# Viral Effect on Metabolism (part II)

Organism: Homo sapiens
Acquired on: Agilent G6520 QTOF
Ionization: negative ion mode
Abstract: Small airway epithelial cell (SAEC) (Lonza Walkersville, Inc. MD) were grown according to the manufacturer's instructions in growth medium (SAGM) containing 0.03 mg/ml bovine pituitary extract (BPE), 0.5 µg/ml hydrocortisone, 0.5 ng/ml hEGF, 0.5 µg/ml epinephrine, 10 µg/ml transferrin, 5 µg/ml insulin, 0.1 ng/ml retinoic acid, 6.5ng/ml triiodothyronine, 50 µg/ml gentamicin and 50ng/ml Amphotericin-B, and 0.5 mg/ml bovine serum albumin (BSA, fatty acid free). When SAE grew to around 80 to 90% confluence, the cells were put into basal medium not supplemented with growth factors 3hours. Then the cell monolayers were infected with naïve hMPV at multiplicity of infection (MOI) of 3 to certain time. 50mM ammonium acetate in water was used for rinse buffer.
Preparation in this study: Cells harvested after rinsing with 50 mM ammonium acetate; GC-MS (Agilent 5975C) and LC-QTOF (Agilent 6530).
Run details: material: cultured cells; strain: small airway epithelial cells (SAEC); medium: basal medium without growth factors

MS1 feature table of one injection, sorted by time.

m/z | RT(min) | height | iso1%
180.952 | 10.67 | 2.0e3 | -
220.946 | 10.67 | 1.2e3 | -
249.034 | 10.69 | 2.6e3 | -
416.893 | 10.69 | 1.9e3 | -
562.800 | 10.69 | 1.7e3 | -
353.943 | 10.69 | 1.1e3 | -
428.848 | 10.69 | 1.1e3 | -
824.724 | 10.71 | 2.7e3 | -
434.855 | 10.71 | 2.2e3 | -
222.930 | 10.71 | 2.0e3 | -
456.835 | 10.71 | 2.0e3 | -
546.825 | 10.71 | 1.9e3 | -
330.985 | 10.71 | 1.7e3 | -
340.990 | 10.71 | 1.5e3 | -
178.982 | 10.71 | 1.5e3 | -
540.908 | 10.71 | 1.3e3 | -
482.874 | 10.71 | 1.1e3 | -
392.936 | 10.72 | 3.4e3 | -
156.955 | 10.72 | 3.3e3 | -
352.860 | 10.72 | 2.7e3 | -
246.898 | 10.72 | 2.4e3 | -
466.955 | 10.72 | 1.6e3 | -
930.687 | 10.72 | 1.5e3 | -
718.760 | 10.72 | 1.5e3 | -
527.140 | 10.72 | 1.3e3 | -
300.988 | 10.72 | 1.2e3 | -
315.048 | 10.72 | 1.2e3 | -
530.965 | 10.72 | 1.1e3 | -
164.978 | 10.74 | 3.5e3 | -
376.906 | 10.74 | 3.5e3 | -
440.861 | 10.74 | 3.4e3 | -
506.831 | 10.74 | 3.4e3 | -
612.795 | 10.74 | 3.0e3 | -
458.909 | 10.74 | 1.9e3 | -
540.819 | 10.74 | 1.6e3 | -
444.976 | 10.74 | 1.3e3 | -
165.015 | 10.74 | 1.3e3 | -
329.060 | 10.76 | 1.9e3 | -
262.945 | 10.76 | 1.6e3 | -
328.894 | 10.76 | 1.5e3 | -
544.966 | 10.76 | 1.1e3 | -
269.043 | 10.77 | 2.2e3 | -
295.045 | 10.77 | 1.6e3 | -
447.034 | 10.77 | 1.5e3 | -
375.002 | 10.77 | 1.5e3 | -
380.988 | 10.77 | 1.3e3 | -
354.856 | 10.77 | 1.3e3 | -
192.035 | 10.79 | 1.2e3 | -
244.905 | 10.81 | 1.9e3 | -
382.984 | 10.81 | 1.6e3 | -
840.699 | 10.81 | 1.2e3 | -
407.279 | 10.82 | 1.8e3 | -
112.986 | 10.82 | 1.2e3 | -
185.150 | 10.82 | 1.1e3 | -
339.043 | 10.84 | 2.2e3 | -
121.030 | 10.84 | 1.6e3 | -
217.083 | 10.84 | 1.5e3 | -
473.275 | 10.84 | 1.2e3 | -
269.041 | 10.86 | 2.0e3 | -
360.990 | 10.86 | 1.8e3 | -
544.979 | 10.86 | 1.5e3 | -
497.068 | 10.86 | 1.3e3 | -
249.078 | 10.87 | 2.3e3 | -
242.947 | 10.87 | 2.0e3 | -
304.168 | 10.87 | 1.2e3 | -
496.973 | 10.87 | 1.2e3 | -
365.104 | 10.87 | 1.1e3 | -
407.275 | 10.89 | 1.7e3 | -
229.085 | 10.89 | 1.3e3 | -
521.025 | 10.89 | 1.3e3 | -
205.053 | 10.91 | 2.8e3 | -
419.150 | 10.91 | 2.2e3 | -
330.982 | 10.91 | 1.6e3 | -
277.022 | 10.91 | 1.6e3 | -
430.974 | 10.91 | 1.6e3 | -
431.097 | 10.91 | 1.5e3 | -
494.293 | 10.91 | 1.2e3 | -
388.135 | 10.91 | 1.2e3 | -
353.177 | 10.92 | 2.0e3 | -
674.920 | 10.92 | 1.6e3 | -
162.961 | 10.92 | 1.5e3 | -
449.281 | 10.92 | 1.2e3 | -
349.094 | 10.94 | 2.6e3 | -
415.065 | 10.94 | 2.6e3 | -
439.028 | 10.94 | 2.4e3 | -
391.105 | 10.94 | 1.8e3 | -
459.143 | 10.94 | 1.7e3 | -
565.103 | 10.94 | 1.6e3 | -
405.181 | 10.94 | 1.5e3 | -
455.059 | 10.94 | 1.4e3 | -
307.025 | 10.94 | 1.4e3 | -
365.257 | 10.94 | 1.4e3 | -
494.973 | 10.94 | 1.2e3 | -
373.055 | 10.96 | 3.0e3 | -
163.049 | 10.96 | 2.2e3 | -
146.046 | 10.96 | 2.2e3 | -
608.946 | 10.96 | 2.0e3 | -
274.055 | 10.96 | 1.9e3 | -
479.002 | 10.96 | 1.6e3 | -
261.125 | 10.96 | 1.4e3 | -
631.076 | 10.96 | 1.4e3 | -
671.069 | 10.96 | 1.4e3 | -
261.061 | 10.96 | 1.3e3 | -
371.184 | 10.96 | 1.3e3 | -
345.072 | 10.97 | 2.5e3 | -
273.043 | 10.97 | 2.4e3 | -
525.111 | 10.97 | 1.5e3 | -
177.987 | 10.97 | 1.4e3 | -
297.039 | 10.97 | 1.4e3 | -
309.025 | 10.97 | 1.4e3 | -
414.991 | 10.97 | 1.3e3 | -
427.003 | 10.99 | 1.6e3 | -
165.014 | 10.99 | 1.4e3 | -
394.975 | 10.99 | 1.3e3 | -
520.951 | 10.99 | 1.1e3 | -
339.039 | 11.01 | 2.1e3 | -
343.127 | 11.01 | 1.5e3 | -
168.083 | 11.01 | 1.2e3 | -
416.890 | 11.02 | 1.7e3 | -
192.033 | 11.02 | 1.5e3 | -
325.028 | 11.02 | 1.3e3 | -
472.253 | 11.02 | 1.3e3 | -
514.290 | 11.02 | 1.2e3 | -
415.149 | 11.02 | 1.1e3 | -
309.028 | 11.04 | 1.2e3 | -
353.022 | 11.04 | 1.2e3 | -
286.903 | 11.06 | 1.8e3 | -
277.017 | 11.06 | 1.6e3 | -
307.029 | 11.06 | 1.4e3 | -
416.841 | 11.07 | 2.0e3 | -
480.970 | 11.07 | 1.7e3 | -
337.229 | 11.07 | 1.4e3 | -
195.082 | 11.07 | 1.3e3 | -
217.084 | 11.09 | 1.6e3 | -
60.018 | 11.09 | 1.2e3 | -
328.893 | 11.09 | 1.1e3 | -
291.094 | 11.11 | 2.3e3 | -
156.987 | 11.11 | 1.4e3 | -
350.868 | 11.12 | 2.5e3 | -
245.045 | 11.12 | 1.6e3 | -
432.263 | 11.12 | 1.5e3 | -
384.951 | 11.12 | 1.1e3 | -
330.984 | 11.14 | 2.0e3 | -
513.285 | 11.14 | 1.3e3 | -
463.290 | 11.14 | 1.2e3 | -
255.026 | 11.16 | 2.7e3 | -
230.986 | 11.19 | 2.3e3 | -
345.074 | 11.19 | 1.9e3 | -
412.994 | 11.19 | 1.3e3 | -
518.960 | 11.19 | 1.3e3 | -
426.997 | 11.19 | 1.2e3 | -
229.082 | 11.19 | 1.2e3 | -
337.032 | 11.19 | 1.2e3 | -
365.249 | 11.19 | 1.1e3 | -
329.064 | 11.21 | 1.6e3 | -
358.169 | 11.21 | 1.5e3 | -
418.252 | 11.21 | 1.1e3 | -
249.033 | 11.22 | 3.5e3 | -
376.905 | 11.22 | 1.8e3 | -
276.942 | 11.22 | 1.7e3 | -
474.259 | 11.22 | 1.2e3 | -
375.005 | 11.22 | 1.1e3 | -
194.982 | 11.22 | 1.1e3 | -
277.019 | 11.24 | 1.6e3 | -
448.262 | 11.24 | 1.3e3 | -
354.856 | 11.24 | 1.1e3 | -
608.380 | 11.24 | 1.1e3 | -
353.017 | 11.24 | 1.1e3 | -
176.929 | 11.26 | 1.3e3 | -
185.151 | 11.26 | 1.3e3 | -
488.273 | 11.26 | 1.2e3 | -
391.238 | 11.26 | 1.2e3 | -
450.970 | 11.26 | 1.1e3 | -
506.828 | 11.29 | 1.6e3 | -
218.984 | 11.29 | 1.2e3 | -
380.979 | 11.31 | 1.5e3 | -
275.104 | 11.31 | 1.4e3 | -
412.991 | 11.32 | 1.5e3 | -
345.080 | 11.34 | 2.3e3 | -
177.984 | 11.34 | 1.9e3 | -
463.293 | 11.34 | 1.3e3 | -
343.129 | 11.34 | 1.3e3 | -
192.068 | 11.36 | 1.8e3 | -
271.027 | 11.36 | 1.4e3 | -
518.955 | 11.36 | 1.2e3 | -
450.980 | 11.36 | 1.2e3 | -
503.279 | 11.36 | 1.2e3 | -
267.035 | 11.36 | 1.2e3 | -
418.256 | 11.37 | 1.5e3 | -
449.286 | 11.39 | 1.5e3 | -
297.041 | 11.39 | 1.3e3 | -
207.199 | 11.39 | 1.1e3 | -
416.845 | 11.41 | 1.6e3 | -
195.045 | 11.41 | 1.4e3 | -
165.018 | 11.42 | 1.5e3 | -
325.031 | 11.42 | 1.5e3 | -
134.973 | 11.44 | 2.0e3 | -
291.096 | 11.46 | 2.6e3 | -
245.047 | 11.46 | 1.5e3 | -
416.840 | 11.47 | 1.7e3 | -
